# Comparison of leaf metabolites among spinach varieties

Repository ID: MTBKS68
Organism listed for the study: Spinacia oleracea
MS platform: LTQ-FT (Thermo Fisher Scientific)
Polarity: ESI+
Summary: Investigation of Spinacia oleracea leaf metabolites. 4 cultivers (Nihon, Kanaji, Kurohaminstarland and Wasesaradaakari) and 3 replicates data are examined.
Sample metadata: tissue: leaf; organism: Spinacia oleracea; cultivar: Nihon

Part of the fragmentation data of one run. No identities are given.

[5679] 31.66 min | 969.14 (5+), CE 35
+++ (>30%)	1120.66
++ (5-30%)	921.50, 662.66, 1006.63, 741.88, 1077.70, 610.73, 655.82
+ (<5%)	1125.04, 583.37

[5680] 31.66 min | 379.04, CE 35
+++ (>30%)	310.95, 310.00

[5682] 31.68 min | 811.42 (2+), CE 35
+++ (>30%)	736.77, 680.36
++ (5-30%)	737.39, 788.39, 1165.45, 722.85, 666.29, 793.78, 1066.46, 1222.52

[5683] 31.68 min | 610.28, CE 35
+++ (>30%)	398.19, 449.16, 448.18, 397.21, 578.35
++ (5-30%)	437.29, 195.14, 366.34, 436.23, 236.21

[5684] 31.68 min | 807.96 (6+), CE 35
+++ (>30%)	1012.85, 759.89, 919.06
++ (5-30%)	846.92, 741.76, 840.66, 1120.45, 685.22, 899.94, 742.48

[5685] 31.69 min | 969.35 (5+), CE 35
+++ (>30%)	1120.42
++ (5-30%)	742.01, 1012.39, 1379.60, 1483.19, 937.51, 1159.49, 899.40, 940.87, 549.17

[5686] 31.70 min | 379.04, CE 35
+++ (>30%)	311.07, 309.98

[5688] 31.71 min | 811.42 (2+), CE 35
+++ (>30%)	737.05, 680.23
++ (5-30%)	736.45, 788.46, 1165.56, 666.30, 680.99, 793.74, 722.73, 1164.56

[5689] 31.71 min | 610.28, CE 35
+++ (>30%)	449.21, 398.24, 397.25, 448.18, 578.30
++ (5-30%)	195.08, 437.23, 369.33, 366.16, 436.36

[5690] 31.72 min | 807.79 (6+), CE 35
+++ (>30%)	1012.80, 759.82, 919.10
++ (5-30%)	903.68, 840.61, 741.82, 846.99, 1120.65, 767.18, 900.04

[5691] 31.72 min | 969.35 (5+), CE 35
+++ (>30%)	1120.73, 741.82
++ (5-30%)	1158.56, 685.47, 1121.60, 1013.03, 724.97, 1482.75, 1196.26, 733.81

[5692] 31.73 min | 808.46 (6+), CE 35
+++ (>30%)	1013.10, 760.03, 742.03, 919.00
++ (5-30%)	919.68, 847.12, 903.56, 1012.46, 900.19, 1121.07
